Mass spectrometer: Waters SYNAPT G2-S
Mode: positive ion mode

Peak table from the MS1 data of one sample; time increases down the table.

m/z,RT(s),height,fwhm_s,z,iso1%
819.734,156,8.1e2,8,-,-
710.067,156,8.0e2,10,-,-
419.550,156,7.2e2,8,-,-
417.553,156,6.5e2,13,-,-
420.548,156,6.4e2,12,-,-
337.051,156,6.2e2,15,-,-
527.551,156,5.8e2,8,-,-
578.558,156,5.8e2,7,-,-
364.549,156,5.4e2,8,-,-
642.392,156,5.3e2,8,-,-
452.043,156,4.9e2,12,-,-
181.037,156,4.8e2,14,-,-
768.061,156,4.5e2,7,-,-
392.050,156,4.2e2,8,-,-
177.043,157,1.4e3,15,-,-
341.044,157,7.3e2,10,-,-
580.553,157,6.2e2,12,-,-
738.565,157,6.0e2,14,-,-
818.407,157,5.9e2,14,-,-
717.063,157,5.7e2,7,-,-
730.064,157,5.0e2,7,-,-
344.040,157,4.6e2,14,-,-
658.070,157,4.4e2,10,-,-
640.393,157,4.1e2,8,-,-
182.048,159,2.2e3,4,-,-
178.053,159,2.0e3,5,-,-
137.059,159,1.4e3,4,-,-
114.054,159,1.1e3,4,-,-
164.037,159,9.9e2,5,-,-
223.107,159,7.0e2,7,-,-
189.056,159,6.9e2,7,-,-
132.047,159,5.8e2,7,-,-
164.070,159,5.7e2,4,-,-
167.069,159,5.3e2,7,-,-
147.044,160,1.9e3,12,-,-
174.089,160,1.4e3,7,-,-
184.096,160,1.4e3,7,-,-
145.028,160,1.3e3,4,-,-
226.143,160,1.1e3,8,-,-
118.065,160,1.1e3,15,-,-
240.122,160,1.0e3,31,-,-
209.127,160,9.9e2,9,-,-
149.096,160,9.6e2,4,-,-
149.059,160,9.2e2,22,-,-
240.087,160,8.9e2,7,-,-
160.042,160,8.7e2,4,-,-
133.101,160,8.4e2,7,-,-
205.097,160,7.8e2,8,-,-
326.195,160,7.6e2,10,-,-
169.060,160,7.4e2,7,-,-
311.169,160,7.2e2,35,-,-
191.081,160,6.2e2,15,-,-
190.106,160,5.8e2,6,-,-
173.106,160,5.7e2,5,-,-
204.068,160,5.4e2,5,-,-
134.060,160,5.4e2,11,-,-
168.101,160,5.2e2,45,-,-
141.066,160,5.1e2,16,-,-
132.080,160,4.8e2,8,-,-
147.116,160,4.5e2,12,-,-
131.086,160,4.3e2,41,-,-
248.127,160,4.2e2,25,-,-
198.076,160,4.2e2,12,-,-
160.075,161,1.8e3,8,-,-
174.092,161,1.3e3,6,-,-
232.117,161,1.3e3,6,-,-
383.162,161,1.2e3,10,-,-
164.107,161,1.1e3,13,-,-
278.051,161,1.1e3,5,-,-
130.086,161,9.7e2,19,-,-
265.153,161,9.3e2,28,-,-
130.049,161,9.2e2,23,-,-
175.147,161,9.1e2,10,-,-
267.120,161,8.7e2,9,-,-
244.155,161,8.7e2,13,-,-
218.102,161,7.8e2,9,-,-
152.070,161,7.8e2,11,-,-
282.132,161,7.0e2,8,-,-
114.066,161,6.9e2,7,-,-
191.143,161,6.4e2,20,-,-
126.091,161,5.8e2,40,-,-
206.117,161,5.7e2,4,-,-
190.143,161,5.7e2,23,-,-
165.089,161,5.1e2,13,-,-
293.148,161,4.7e2,9,-,-
197.128,161,4.7e2,19,-,-
250.143,161,4.4e2,7,-,-
126.055,162,2.1e3,11,-,-
149.071,162,1.8e3,12,-,-
416.263,162,1.2e3,16,-,-
261.093,162,1.2e3,9,-,-
166.071,162,9.1e2,16,-,-
217.097,162,8.7e2,14,-,-
123.055,162,7.3e2,12,-,-
184.042,162,6.1e2,9,-,-
238.148,162,5.2e2,7,-,-
260.095,162,4.8e2,9,-,-
249.124,162,4.7e2,5,-,-
271.128,162,4.5e2,11,-,-
183.114,162,4.3e2,10,-,-
144.138,162,4.3e2,21,-,-
206.045,163,1.7e3,7,-,-
107.049,163,1.1e3,8,-,-
122.060,163,1.0e3,9,-,-
166.073,163,8.8e2,13,-,-
161.107,163,7.2e2,10,-,-
182.089,163,6.1e2,16,-,-
130.065,163,5.0e2,12,-,-
284.109,163,4.8e2,8,-,-
400.267,163,4.6e2,11,-,-
309.130,163,4.4e2,12,-,-
151.076,163,4.4e2,25,-,-
134.096,164,2.2e3,11,-,-
335.100,164,1.8e3,8,1,28
396.236,164,8.1e2,9,-,-
181.133,164,8.1e2,12,-,-
210.102,164,7.9e2,11,-,-
159.091,164,6.8e2,10,-,-
146.096,164,6.7e2,10,-,-
283.163,164,5.6e2,11,-,-
231.112,164,5.6e2,10,-,-
194.117,164,4.7e2,14,-,-
188.103,164,4.2e2,10,-,-
191.117,165,2.0e3,10,-,-
148.112,165,2.0e3,9,-,-
153.041,165,1.3e3,13,-,-
368.169,165,1.3e3,6,-,-
341.083,165,1.2e3,11,-,-
187.180,165,1.2e3,10,-,-
233.127,165,1.1e3,10,-,-
325.212,165,1.1e3,5,-,-
281.147,165,9.6e2,12,-,-
158.096,165,8.9e2,10,-,-
125.071,165,8.5e2,14,-,-
310.176,165,7.9e2,11,-,-
176.107,165,7.3e2,14,-,-
261.123,165,7.1e2,10,-,-
179.107,165,5.5e2,10,-,-
163.124,165,5.5e2,8,-,-
411.198,165,5.5e2,19,-,-
107.085,165,4.7e2,17,-,-
321.139,165,4.6e2,6,-,-
235.133,165,4.4e2,26,-,-
214.086,165,4.3e2,13,-,-
445.112,166,1.4e3,5,-,-
269.080,166,1.1e3,3,-,-
162.092,166,8.3e2,15,-,-
313.122,166,6.3e2,8,-,-
171.076,166,6.2e2,13,-,-
205.133,166,5.6e2,11,-,-
228.071,166,5.6e2,9,-,-
226.180,166,5.0e2,33,-,-
203.116,166,4.8e2,18,-,-
193.122,166,4.0e2,11,-,-
324.155,168,1.1e3,5,-,-
184.027,168,5.8e2,11,-,-
144.073,168,4.9e2,11,-,-
515.536,168,4.6e2,44,-,-
247.075,168,4.6e2,20,-,-
328.174,168,4.5e2,13,-,-
329.102,168,4.3e2,4,-,-
108.047,169,1.5e3,6,-,-
315.136,169,1.0e3,8,-,-
202.107,169,8.9e2,9,-,-
458.472,169,8.0e2,10,1,47
424.198,169,6.0e2,11,-,-
174.102,169,5.4e2,21,-,-
223.168,169,5.4e2,12,-,-
128.049,169,5.2e2,19,-,-
125.096,169,4.6e2,62,-,-
151.085,169,4.2e2,24,-,-
337.131,169,4.1e2,16,-,-
331.132,170,1.3e3,5,-,-
333.145,170,5.8e2,13,-,-
123.080,170,4.1e2,20,-,-
274.108,171,1.3e3,8,1,26
191.106,171,1.3e3,19,-,-
200.128,171,1.1e3,8,-,-
236.055,171,1.1e3,16,-,-
224.090,171,9.1e2,15,-,-
199.108,171,8.9e2,16,-,-
252.132,171,8.0e2,10,-,-
340.175,171,4.5e2,23,-,-
243.102,171,4.1e2,4,-,-
165.127,172,1.7e3,17,-,-
152.057,172,1.6e3,18,-,-
227.139,172,6.8e2,35,-,-
194.081,172,6.2e2,21,-,-
121.076,172,4.9e2,17,-,-
303.135,172,4.8e2,12,-,-
128.082,172,4.5e2,10,-,-
314.197,172,4.4e2,6,-,-
207.112,173,2.2e3,9,-,-
267.142,173,1.3e3,10,-,-
273.075,173,1.2e3,7,-,-
177.164,173,1.0e3,27,-,-
514.533,173,9.8e2,45,-,-
208.098,173,8.7e2,27,-,-
212.091,173,8.4e2,24,-,-
285.120,173,7.6e2,4,-,-
519.112,173,7.4e2,4,-,-
463.255,173,6.5e2,6,-,-
253.154,173,4.8e2,17,-,-
205.060,173,4.5e2,16,-,-
144.066,173,4.4e2,26,-,-
304.211,173,4.0e2,14,-,-
120.080,174,2.2e3,27,1,14
310.164,174,2.2e3,35,-,-
181.097,174,1.5e3,19,-,-
182.047,174,7.4e2,8,-,-
139.123,174,5.9e2,15,-,-
209.153,174,5.1e2,17,-,-
144.081,174,4.3e2,21,-,-
179.118,175,1.2e3,12,-,-
334.337,175,9.1e2,41,-,-
150.055,175,8.6e2,10,-,-
258.115,175,7.5e2,10,-,-
343.147,175,7.5e2,15,-,-
211.144,175,5.7e2,16,-,-
125.024,175,5.3e2,23,-,-
426.175,175,4.9e2,10,-,-
272.113,175,4.7e2,6,-,-
190.086,175,4.3e2,27,-,-
182.067,176,2.3e3,15,-,-
246.169,176,1.3e3,11,-,-
176.037,176,1.0e3,8,-,-
296.160,176,8.4e2,15,-,-
230.102,176,7.0e2,13,-,-
283.165,176,6.9e2,20,-,-
192.065,176,6.1e2,21,-,-
342.188,176,5.2e2,21,-,-
229.097,176,5.0e2,10,-,-
125.079,176,4.8e2,20,-,-
433.111,176,4.7e2,27,-,-
250.142,176,4.6e2,18,-,-
259.074,176,4.1e2,19,-,-
257.079,177,1.2e3,25,-,-
210.102,177,1.2e3,7,-,-
154.072,177,9.1e2,18,-,-
220.062,177,8.3e2,10,-,-
119.049,177,7.5e2,6,-,-
223.143,177,6.7e2,24,-,-
330.227,177,6.5e2,17,-,-
245.093,177,5.6e2,8,-,-
252.084,177,5.3e2,27,-,-
428.137,177,5.0e2,8,-,-
266.100,177,5.0e2,8,-,-
142.034,177,5.0e2,27,-,-
231.136,177,4.3e2,18,-,-
226.107,178,9.8e2,13,-,-
338.170,178,7.3e2,14,-,-
328.211,178,7.2e2,15,-,-
201.124,178,5.6e2,15,-,-
246.133,178,4.6e2,21,-,-
208.170,178,4.5e2,36,-,-
117.075,178,4.3e2,6,-,-
257.113,178,4.3e2,22,-,-
503.117,178,4.2e2,26,-,-
152.107,180,1.4e3,11,-,-
238.070,180,1.1e3,7,-,-
173.080,180,9.7e2,15,-,-
322.104,180,8.6e2,22,-,-
297.087,180,7.9e2,15,-,-
176.127,180,6.7e2,29,-,-
241.154,180,5.9e2,12,-,-
223.131,180,4.2e2,15,-,-
339.155,180,4.2e2,14,-,-
285.144,181,1.9e3,23,1,25
281.148,181,1.5e3,8,-,-
269.149,181,1.5e3,10,-,-
145.133,181,1.1e3,10,-,-
357.057,181,7.7e2,10,-,-
165.053,181,4.6e2,29,-,-
154.122,182,1.5e3,18,-,-
256.154,182,1.5e3,9,-,-
259.164,182,1.1e3,9,-,-
238.144,182,9.9e2,7,-,-
169.133,182,8.8e2,16,-,-
166.086,182,8.1e2,26,-,-
138.091,182,6.2e2,15,-,-
287.158,182,5.2e2,13,-,-
144.102,182,5.0e2,22,-,-
283.129,182,4.0e2,18,-,-
336.128,183,2.2e3,8,1,26
125.059,183,2.1e3,10,-,-
182.081,183,8.8e2,18,-,-
469.071,183,8.4e2,10,-,-
685.199,183,7.1e2,35,-,-
486.501,183,7.0e2,29,-,-
242.138,183,6.4e2,31,-,-
285.334,183,6.4e2,34,-,-
322.175,183,6.0e2,9,-,-
166.049,183,5.2e2,11,-,-
265.063,183,5.1e2,9,-,-
363.161,183,4.8e2,16,-,-
344.206,183,4.6e2,36,-,-
247.109,183,4.4e2,21,-,-
341.083,184,1.4e3,10,-,-
758.218,184,1.1e3,36,1,76
187.107,184,1.1e3,7,-,-
225.123,184,9.9e2,19,-,-
210.112,184,8.8e2,24,-,-
832.237,184,6.8e2,60,-,-
189.125,184,6.5e2,11,-,-
485.043,184,6.2e2,5,-,-
287.195,184,5.4e2,20,-,-
268.151,184,4.8e2,8,-,-
328.169,184,4.7e2,10,-,-
124.087,184,4.5e2,16,-,-
178.122,184,4.2e2,7,-,-
170.118,184,4.1e2,11,-,-
146.117,185,1.9e3,9,-,-
329.152,185,8.6e2,21,-,-
686.199,185,5.7e2,26,-,-
147.058,185,5.1e2,7,-,-
290.159,185,4.1e2,5,-,-
281.167,186,1.6e3,22,-,-
190.050,186,1.5e3,10,-,-
326.145,186,1.0e3,9,-,-
167.118,186,9.8e2,16,-,-
252.134,186,8.3e2,11,-,-
123.092,186,6.0e2,25,-,-
241.118,186,5.9e2,22,-,-
218.092,186,5.9e2,13,-,-
304.165,186,5.8e2,18,-,-
225.159,186,5.7e2,16,-,-
209.092,186,4.8e2,20,-,-
266.162,186,4.5e2,18,-,-
319.175,187,1.1e3,7,-,-
401.173,187,1.1e3,6,-,-
235.107,187,5.3e2,13,-,-
119.085,187,5.3e2,24,-,-
237.123,188,2.1e3,16,-,-
310.211,188,1.2e3,17,-,-
423.197,188,9.5e2,9,-,-
189.052,188,9.5e2,5,-,-
491.116,188,6.3e2,4,-,-
269.009,188,6.2e2,21,-,-
163.111,188,6.0e2,7,-,-
281.150,188,5.0e2,15,-,-
297.181,188,4.7e2,20,-,-
219.137,188,4.4e2,35,-,-
309.155,188,4.1e2,13,-,-
193.098,189,2.3e3,11,-,-
279.133,189,2.2e3,14,-,-
224.128,189,1.7e3,26,-,-
151.039,189,1.1e3,12,-,-
216.123,189,9.0e2,12,-,-
197.117,189,7.9e2,8,-,-
434.237,189,7.0e2,5,-,-
326.141,189,5.8e2,5,-,-
261.091,189,5.3e2,9,-,-
230.139,189,5.0e2,17,-,-
228.122,189,4.7e2,35,-,-
112.076,189,4.5e2,28,-,-
311.195,189,4.1e2,8,-,-
186.112,189,4.1e2,28,-,-
182.117,190,1.8e3,18,-,-
439.192,190,1.2e3,6,-,-
455.165,190,1.2e3,5,-,-
292.164,190,1.0e3,7,-,-
170.081,190,7.9e2,21,-,-
211.108,190,7.3e2,11,-,-
257.075,190,7.2e2,7,-,-
272.112,190,6.1e2,6,-,-
286.126,190,5.4e2,13,-,-
321.217,190,5.0e2,13,-,-
155.082,190,5.0e2,11,-,-
221.128,190,5.0e2,29,-,-
282.097,190,4.9e2,10,-,-
167.081,191,1.9e3,10,1,14
305.302,191,1.6e3,56,-,-
285.123,191,1.6e3,20,-,-
274.164,191,1.3e3,8,-,-
235.066,191,1.3e3,13,-,-
199.063,191,1.3e3,14,-,-
196.096,191,1.2e3,14,-,-
327.166,191,1.1e3,8,-,-
244.117,191,1.0e3,25,-,-
234.135,191,9.4e2,10,-,-
136.076,191,7.2e2,26,-,-
311.145,191,6.8e2,8,-,-
182.190,191,6.7e2,28,-,-
307.126,191,5.9e2,10,-,-
833.234,191,5.5e2,11,-,-
223.107,191,5.0e2,4,-,-
257.105,191,4.6e2,10,-,-
256.047,191,4.4e2,5,-,-
124.039,191,4.3e2,12,-,-
227.102,191,4.1e2,11,-,-
236.067,191,4.1e2,8,-,-
221.044,191,4.0e2,4,-,-
195.112,192,1.9e3,10,-,-
306.130,192,1.8e3,9,-,-
282.144,192,1.5e3,9,-,-
305.160,192,1.4e3,10,-,-
322.104,192,1.4e3,5,-,-
555.306,192,1.4e3,21,-,-
324.201,192,9.1e2,5,-,-
302.195,192,8.8e2,15,-,-
